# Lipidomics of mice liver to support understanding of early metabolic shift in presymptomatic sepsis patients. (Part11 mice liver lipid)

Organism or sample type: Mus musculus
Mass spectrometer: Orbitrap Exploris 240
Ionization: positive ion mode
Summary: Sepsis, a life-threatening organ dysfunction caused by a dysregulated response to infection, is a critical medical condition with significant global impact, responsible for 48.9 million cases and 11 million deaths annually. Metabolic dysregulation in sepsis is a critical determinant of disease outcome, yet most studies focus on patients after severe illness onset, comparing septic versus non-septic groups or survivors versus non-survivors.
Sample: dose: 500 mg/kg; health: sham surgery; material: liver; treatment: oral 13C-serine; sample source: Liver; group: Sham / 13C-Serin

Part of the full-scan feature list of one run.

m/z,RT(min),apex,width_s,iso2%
813.684,13.61,6.8e7,4,17
835.666,13.61,1.2e7,4,14
1202.389,13.61,1.0e7,3,-
202.078,13.61,7.4e6,4,-
1174.356,13.61,6.5e6,3,110
1188.363,13.61,3.9e6,3,79
1169.255,13.61,2.0e6,3,36
203.086,13.61,1.6e6,4,-
851.640,13.61,1.5e6,3,-
800.653,13.62,2.4e6,5,23
787.669,13.63,3.8e7,4,16
809.651,13.63,6.5e6,4,17
816.647,13.64,2.8e6,6,18
924.270,13.64,2.1e6,4,80
722.528,13.64,1.6e6,66,-
591.496,13.65,1.1e7,4,8
758.222,13.65,7.2e6,4,59
607.470,13.65,4.4e6,4,12
1160.002,13.65,3.3e6,3,30
586.541,13.65,2.6e6,4,-
1135.254,13.65,1.4e6,9,-
551.503,13.66,2.1e6,4,-
617.512,13.70,7.2e6,4,10
633.486,13.70,2.9e6,4,15
612.556,13.72,4.9e6,5,-
662.572,13.73,1.5e7,4,11
667.527,13.73,1.4e7,4,11
683.501,13.73,6.1e6,4,18
690.603,13.73,2.9e6,4,13
663.454,13.73,2.6e6,64,-
704.619,13.73,2.2e6,4,14
922.290,13.74,5.6e6,3,85
638.572,13.77,4.2e6,5,-
926.269,13.77,3.2e6,3,28
620.598,13.81,2.9e6,4,14
642.580,13.81,2.6e6,4,15
594.582,13.81,2.3e6,4,13
616.564,13.81,2.1e6,4,15
1176.210,13.84,2.3e6,4,94
1236.177,13.84,1.8e6,8,-
643.528,13.85,5.0e6,4,-
659.502,13.85,2.4e6,4,16
639.576,13.85,1.9e6,4,-
664.588,13.86,1.8e6,4,-
669.543,13.86,1.6e6,4,12
1026.193,13.87,3.8e6,3,93
646.613,13.89,7.9e6,5,15
668.595,13.89,7.0e6,4,15
719.703,13.89,2.8e6,4,17
628.603,13.89,1.9e6,5,15
620.598,13.91,5.0e6,4,9
642.580,13.91,4.6e6,4,10
1248.374,13.92,3.6e6,3,-
1076.286,13.92,1.5e6,5,41
1220.345,13.93,9.7e7,3,-
1276.408,13.93,9.8e6,3,-
202.078,13.93,5.0e6,4,-
1262.384,13.93,2.1e6,4,105
680.480,13.93,1.8e6,64,-
736.543,13.95,1.0e7,64,-
801.685,13.95,5.2e6,5,20
1040.336,13.97,2.1e7,3,91
1096.398,13.97,1.5e6,3,104
1176.210,14.02,5.4e6,4,-
1232.273,14.02,1.8e6,4,-
269.226,14.08,1.5e6,5,-
634.614,14.10,2.7e6,3,11
656.596,14.10,2.4e6,5,14
1116.243,14.11,3.9e6,4,104
996.309,14.12,3.1e6,3,84
1176.210,14.14,3.0e6,4,-
832.240,14.17,2.6e6,4,69
966.226,14.19,2.1e6,4,71
634.613,14.20,1.7e6,5,-
744.592,14.20,1.5e6,3,23
1294.364,14.21,6.1e7,3,-
1350.427,14.21,6.6e6,4,-
202.078,14.21,2.9e6,5,-
1322.394,14.21,2.3e6,4,-
656.595,14.21,1.7e6,3,-
1336.399,14.21,1.7e6,4,101
815.700,14.22,9.2e6,5,17
619.527,14.25,2.0e7,4,9
614.572,14.25,9.3e6,4,9
1216.065,14.25,7.8e6,3,35
635.501,14.25,6.5e6,4,13
579.535,14.25,5.4e6,4,10
656.620,14.25,1.9e6,3,-
642.603,14.25,1.7e6,4,10
647.459,14.26,4.3e6,5,10
1114.355,14.30,1.4e7,3,102
765.522,14.32,4.9e6,3,17
744.592,14.33,1.7e7,4,15
749.548,14.33,1.1e7,3,15
772.624,14.33,5.0e6,4,15
800.655,14.33,4.8e6,4,21
786.640,14.33,3.5e6,4,16
727.566,14.33,3.1e6,4,19
686.585,14.36,4.4e6,4,20
648.629,14.37,4.2e7,4,16
670.611,14.37,2.7e7,4,16
721.718,14.37,1.6e7,4,19
630.618,14.37,1.1e7,4,16
707.703,14.37,2.8e6,4,23
1318.232,14.37,2.2e6,3,51
622.613,14.40,9.5e6,4,16
644.595,14.40,7.8e6,5,13
695.702,14.40,4.1e6,4,17
604.603,14.40,3.2e6,4,14
1396.409,14.44,1.6e6,4,-
1368.383,14.45,4.0e7,3,-
1424.445,14.45,4.6e6,4,-
1070.328,14.45,2.1e6,4,100
592.676,14.53,2.0e6,4,10
269.226,14.57,2.8e7,4,2
524.459,14.57,1.7e6,6,12
1188.373,14.58,9.0e6,3,-
1245.437,14.58,1.8e6,3,66
658.611,14.65,3.0e6,4,14
636.629,14.66,2.6e6,4,15
1442.402,14.67,2.1e7,4,-
647.559,14.76,1.0e7,5,10
642.603,14.76,4.8e6,3,11
1272.128,14.76,1.7e6,3,40
663.533,14.77,3.4e6,5,15
1262.393,14.84,5.7e6,3,-
672.627,14.89,4.1e6,5,14
650.645,14.89,4.0e6,5,17
723.734,14.89,1.4e6,5,18
737.546,14.93,2.9e6,26,15
772.685,14.94,1.5e7,7,14
699.596,14.94,1.4e7,7,14
721.577,14.94,9.5e6,8,13
758.670,14.94,2.4e6,7,-
812.655,14.97,4.0e6,4,-
833.584,14.97,2.2e6,4,23
840.686,15.07,1.2e7,5,20
833.584,15.07,1.0e7,5,24
854.702,15.07,9.7e6,5,22
1337.412,15.07,5.9e6,4,78
1336.412,15.07,4.1e6,4,-
202.078,15.07,2.1e6,5,-
812.655,15.08,6.2e7,4,18
817.610,15.08,2.4e7,5,20
868.718,15.08,2.0e7,4,22
795.629,15.08,6.3e6,4,20
744.654,15.20,3.1e6,6,14
1467.006,15.21,8.9e6,4,46
1471.960,15.21,1.9e6,5,46
1410.430,15.28,2.5e6,4,-
992.771,15.40,2.9e6,4,30
1013.699,15.40,1.9e6,4,34
997.726,15.40,1.8e6,4,26
1469.022,15.44,1.7e6,5,42
968.770,15.53,2.8e6,5,26
973.726,15.53,1.8e6,5,27
989.700,15.53,1.8e6,5,33
915.765,15.58,1.7e6,3,-
918.755,15.61,1.9e6,11,-
894.754,15.62,3.0e6,5,-
899.710,15.62,1.5e6,5,-
944.770,15.64,1.9e7,4,26
949.725,15.64,9.2e6,4,27
965.699,15.64,7.7e6,4,30
1000.833,15.64,6.2e6,4,29
972.801,15.64,3.7e6,5,-
986.817,15.64,3.4e6,4,25
968.769,15.69,1.9e6,4,-
994.786,15.69,1.7e6,5,50
952.775,15.72,1.8e6,4,-
920.770,15.78,1.1e7,5,26
925.726,15.78,6.2e6,5,21
941.700,15.78,4.4e6,5,31
976.833,15.78,4.1e6,5,27
948.799,15.78,2.2e6,5,-
962.817,15.78,2.0e6,5,30
944.770,15.82,4.0e6,5,-
844.739,15.82,1.7e6,6,23
970.786,15.83,2.6e6,4,-
949.726,15.83,2.4e6,5,-
965.700,15.83,2.1e6,4,-
1000.832,15.83,1.5e6,4,-
975.742,15.83,1.5e6,4,27
875.710,15.85,2.6e6,7,23
891.684,15.85,1.7e6,6,35
870.754,15.86,5.8e6,7,23
901.725,15.87,1.4e7,5,22
917.699,15.87,8.3e6,4,31
926.815,15.87,3.4e6,7,19
896.770,15.89,3.5e7,4,24
952.833,15.89,1.3e7,4,25
938.817,15.89,6.3e6,4,24
924.801,15.89,5.3e6,5,-
202.078,15.89,2.4e6,8,-
705.583,15.90,4.8e6,11,-
700.628,15.91,9.3e6,9,15
756.690,15.91,8.4e6,9,17
742.674,15.91,2.4e6,10,12
920.770,15.92,2.9e7,4,30
925.726,15.92,1.0e7,5,26
